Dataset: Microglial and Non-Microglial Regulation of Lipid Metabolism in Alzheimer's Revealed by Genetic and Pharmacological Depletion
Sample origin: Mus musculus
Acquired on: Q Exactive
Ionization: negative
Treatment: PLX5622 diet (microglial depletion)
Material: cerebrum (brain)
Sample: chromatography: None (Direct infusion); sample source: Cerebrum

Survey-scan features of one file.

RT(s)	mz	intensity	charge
3	762.506	1.8e3	-
4	726.543	1.1e3	-
4	614.842	1.0e3	-
4	617.295	8.9e2	-
4	806.309	1.3e3	-
4	614.831	1.1e3	-
4	633.400	8.6e2	-
5	614.820	9.7e2	-
5	667.237	9.7e2	-
5	880.612	9.5e2	-
5	871.312	7.6e2	-
5	686.475	4.3e3	-
5	791.540	2.2e3	-
5	775.546	1.7e3	-
5	807.549	1.4e3	-
5	822.540	1.3e3	-
5	856.536	1.2e3	-
5	893.620	1.2e3	-
5	586.495	1.2e3	-
5	623.212	1.1e3	-
5	614.791	1.0e3	-
5	753.381	1.0e3	-
5	758.532	8.1e2	-
5	699.495	7.8e2	-
5	609.254	7.6e2	-
6	564.343	1.1e3	-
6	741.349	1.0e3	-
6	673.393	9.5e2	-
6	657.233	8.9e2	-
6	609.289	8.8e2	-
6	921.615	8.4e2	-
6	860.637	8.1e2	-
6	719.166	7.7e2	-
6	792.387	1.3e3	-
6	742.537	1.0e3	-
6	864.567	1.0e3	-
6	801.370	7.6e2	-
6	864.502	7.4e2	-
6	591.170	7.1e2	-
7	559.952	3.0e3	-
7	771.360	1.9e3	-
7	886.606	1.9e3	-
7	670.274	1.2e3	-
7	808.549	1.2e3	-
7	650.366	1.1e3	-
7	614.805	9.9e2	-
7	593.223	9.6e2	-
7	553.255	7.8e2	-
7	794.546	6.8e2	-
7	802.416	1.5e3	-
7	852.528	1.1e3	-
7	602.318	1.1e3	-
7	782.533	1.1e3	-
7	719.467	1.0e3	-
7	573.329	8.8e2	-
7	647.126	7.4e2	-
7	664.381	7.3e2	-
7	574.107	6.1e2	-
8	663.422	1.7e3	-
8	780.516	1.7e3	-
8	614.768	9.4e2	-
8	576.207	7.8e2	-
9	614.783	9.8e2	-
10	844.642	1.0e3	-
10	725.350	9.4e2	-
10	704.376	9.2e2	-
10	823.423	8.5e2	-
10	772.438	7.7e2	-
10	668.221	7.2e2	-
10	583.288	5.0e2	-
10	884.536	4.0e3	-
10	694.428	2.0e3	-
10	702.469	1.9e3	-
10	818.516	1.4e3	-
10	636.350	1.4e3	-
10	887.609	1.2e3	-
10	903.548	1.2e3	-
10	820.532	1.2e3	-
10	734.387	1.1e3	-
10	736.439	1.1e3	-
10	974.786	1.0e3	-
10	557.334	9.1e2	-
10	708.371	8.9e2	-
10	802.558	8.0e2	-
10	708.407	7.4e2	-
10	676.417	7.4e2	-
10	908.639	6.9e2	-
10	776.399	6.3e2	-
10	564.243	6.1e2	-
11	599.527	1.4e3	-
11	614.737	1.0e3	-
11	805.520	8.4e2	-
11	842.589	8.3e2	-
11	854.553	7.6e2	-
11	655.329	6.9e2	-
11	718.464	1.9e3	-
11	601.972	8.9e2	-
11	722.386	8.7e2	-
11	571.288	5.9e2	-
11	551.261	5.0e2	-
12	638.329	6.8e2	-
12	620.354	6.5e2	-
12	666.275	5.3e2	-
13	949.527	1.6e3	-
13	634.334	1.3e3	-
13	863.609	1.3e3	-
13	876.621	1.2e3	1
13	654.324	1.0e3	-
13	861.594	9.6e2	-
13	665.349	9.4e2	-
13	676.381	9.1e2	-
13	857.516	1.2e4	-
13	901.542	7.7e3	-
13	680.439	6.4e3	-
13	866.518	4.3e3	-
13	804.537	4.2e3	1
13	851.525	4.1e3	-
13	882.509	3.2e3	1
13	802.522	2.4e3	-
13	873.512	2.1e3	1
13	642.944	1.8e3	-
13	652.345	1.8e3	-
13	898.506	1.7e3	1
13	859.522	1.5e3	-
13	832.548	1.4e3	-
13	820.511	1.4e3	-
13	721.501	1.3e3	-
13	648.349	1.3e3	-
13	825.545	1.3e3	-
13	876.585	1.3e3	-
13	819.519	1.2e3	-
13	702.514	1.1e3	-
13	732.407	1.0e3	-
13	812.541	1.0e3	-
13	794.506	9.7e2	-
13	650.401	9.3e2	-
13	743.360	9.3e2	-
13	614.748	9.3e2	-
13	914.502	9.0e2	-
13	775.933	9.0e2	-
13	674.365	8.9e2	-
13	699.495	8.8e2	-
13	740.425	8.5e2	-
13	609.322	8.5e2	-
13	919.543	8.4e2	-
13	776.506	8.2e2	-
13	856.535	8.1e2	-
13	848.507	8.0e2	-
13	936.606	7.6e2	-
13	880.610	7.5e2	-
13	636.313	7.5e2	-
13	781.413	7.5e2	-
13	879.499	7.3e2	-
13	710.387	7.2e2	-
13	650.329	7.0e2	-
13	678.400	6.9e2	-
13	916.524	6.8e2	-
13	662.365	6.6e2	-
13	622.297	6.5e2	-
13	838.540	5.7e2	-
13	744.553	5.1e2	-
14	666.361	9.3e2	-
14	614.706	8.9e2	-
14	812.470	7.4e2	-
14	624.278	7.4e2	-
14	693.444	6.4e2	-
14	728.412	5.9e2	-
14	716.376	5.3e2	-
14	899.528	1.8e3	-
14	763.510	1.5e3	-
14	654.289	7.8e2	-
14	714.397	7.3e2	-
15	696.371	1.1e3	-
15	711.426	9.9e2	-
15	784.548	9.5e2	-
15	744.407	8.2e2	-
15	680.376	7.1e2	-
15	606.230	7.1e2	-
15	808.511	6.7e2	-
15	968.942	6.0e2	-
15	862.652	5.4e2	-
15	789.546	1.1e4	-
15	850.522	8.5e3	-
15	578.273	4.7e3	-
15	619.414	2.6e3	-
15	664.345	2.2e3	-
15	608.283	2.0e3	-
15	742.938	1.5e3	-
15	623.974	1.2e3	3
15	864.501	1.1e3	-
15	889.506	1.1e3	-
15	650.365	8.8e2	-
15	581.273	5.5e2	-
16	614.697	8.9e2	-
18	614.689	1.2e3	-
18	614.683	9.9e2	-
18	614.670	4.9e2	-
25	614.911	2.0e2	-
27	657.365	1.2e4	-
27	562.175	1.1e4	-
